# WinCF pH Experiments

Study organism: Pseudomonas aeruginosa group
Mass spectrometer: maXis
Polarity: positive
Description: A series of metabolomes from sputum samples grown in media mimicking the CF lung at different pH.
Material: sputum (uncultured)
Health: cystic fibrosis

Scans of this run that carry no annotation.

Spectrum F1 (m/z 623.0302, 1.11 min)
strong (>30%): 623.0290 586.8679 562.4388 559.0122 558.0131 557.1808 540.0000 507.1170 491.2404 491.1700 478.9951 478.0428 477.9930 464.7462 456.1431 439.8531 415.9897 408.1136 393.9656 366.1363 360.0986 341.1071 315.9138 291.9382 274.9266 244.1623 168.0626 153.0454

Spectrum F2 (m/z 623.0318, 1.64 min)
strong (>30%): 623.0261 620.8322 620.7183 620.1736 593.2125 558.0203 539.9966 523.2869 508.9360 478.0993 477.9812 475.9893 394.9616 391.9650 389.1013 375.0599 371.9635 334.2874 290.1105 247.0844 245.0701 216.1337 208.9558 182.9697
medium (5-30%): 524.9525 449.0851 355.0731 175.0265

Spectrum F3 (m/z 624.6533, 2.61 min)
strong (>30%): 622.0289
medium (5-30%): 623.0325 622.8101 619.7482 580.2513 567.7834 562.9483 551.2147 543.2876 507.7440 476.1322 457.2478 445.2560 364.1347 362.1969 357.8692 313.0657 280.1090 274.1626 244.1217 185.0919 159.9630 158.1031 157.0957 155.0840 139.0894 127.0917 104.9596

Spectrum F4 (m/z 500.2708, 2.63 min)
strong (>30%): 369.1761 351.1615 240.1323 197.1298 129.1022
medium (5-30%): 454.3666 389.2626 387.1843 380.2055 323.1719 313.0649 286.1386 283.1743 243.1322 237.1017 222.1244 217.0906 213.1182 213.0823 209.1004 196.1118 195.1111 176.0881 157.1299 155.0834 132.1000 110.0717 83.0357

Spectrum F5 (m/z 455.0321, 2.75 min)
strong (>30%): 378.0795 313.0582 231.9991 215.1381 173.1269
medium (5-30%): 413.7189 386.1665 380.7328 357.0952 349.1816 344.3053 314.0598 300.0984 292.0401 253.1146 229.1566 227.0218 226.1611 212.1411 201.1201 199.0679 197.2352 182.0219 177.1012 156.0777 136.0775 132.0999 129.1023

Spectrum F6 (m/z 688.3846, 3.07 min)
strong (>30%): 474.2580 387.2259 215.1399 199.1055
medium (5-30%): 688.3894 571.2983 553.2938 500.2688 456.2359 388.2236 357.1747 342.1987 339.1620 334.8327 302.1713 300.1559 293.9829 288.1520 286.1412 272.1668 271.1441 270.1439 269.1270 265.9700 187.1458 187.0923 171.1135 124.9302

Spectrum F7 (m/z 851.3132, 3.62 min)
strong (>30%): 229.1530
medium (5-30%): 798.3257 797.3376 775.3541 707.3508 699.2433 698.2922 659.3964 657.8711 609.3507 584.2657 582.2495 581.3433 529.2835 509.4294 460.1767 445.2349 433.2910 425.1126 328.2189 311.1237 274.0934 258.1031 230.1893 227.1084 217.0845 201.1260 187.1058

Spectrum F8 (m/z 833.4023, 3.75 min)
strong (>30%): 583.3071 229.1545
medium (5-30%): 817.3942 724.2897 720.3471 617.2768 583.4017 582.2692 522.2830 516.2857 504.2522 461.2394 395.3769 387.2532 373.2381 366.1329 357.2105 356.2069 300.7978 299.1591 283.0812 232.1267 230.1513 229.1921 213.1501 169.0977 164.1382 159.9455

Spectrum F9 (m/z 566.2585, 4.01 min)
strong (>30%): 335.1388 215.1393 201.1194 159.0902
medium (5-30%): 507.3364 489.2600 465.2564 379.7130 352.2098 328.2249 263.1364 250.0869 231.1674 229.1480 207.1123 190.0847 187.1072 187.0712 182.0995 173.0571 160.0933 157.0999 137.0760 136.0724 132.0801 129.1013 120.0848 73.0901

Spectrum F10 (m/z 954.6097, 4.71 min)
strong (>30%): 489.2972 488.3001
medium (5-30%): 922.0015 884.8237 838.4642 723.3696 604.9233 585.3765 541.3231 491.2716 489.4009 481.3038 468.3074 465.0680 455.3499 449.3213 412.2836 389.2153 374.8753 341.2249 337.2525 336.1364 325.1094 300.1499 217.1227 201.1234 171.1172 136.0771

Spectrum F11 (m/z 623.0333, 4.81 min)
strong (>30%): 623.0344 581.2192 558.0112 545.9494 540.0012 501.1636 477.9930 457.1928 418.9184 415.9788 412.1596 395.0489 394.0144 393.9746 364.9054 363.2906 361.2654 332.9480 312.8830 269.9367 226.0703 224.1021 215.1357 211.0299 159.1145 155.0043 120.0795 113.8395

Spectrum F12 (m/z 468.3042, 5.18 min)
strong (>30%): 184.0717
medium (5-30%): 450.2697 422.0852 419.0482 362.3314 355.2454 331.1222 313.0516 309.1669 296.1615 292.2236 277.1823 266.1030 265.7011 259.1039 244.2648 237.1381 201.1711 195.9864 186.9897 184.9810 173.1225 173.0702 169.0691 163.0143 125.0014 104.1095 98.0772
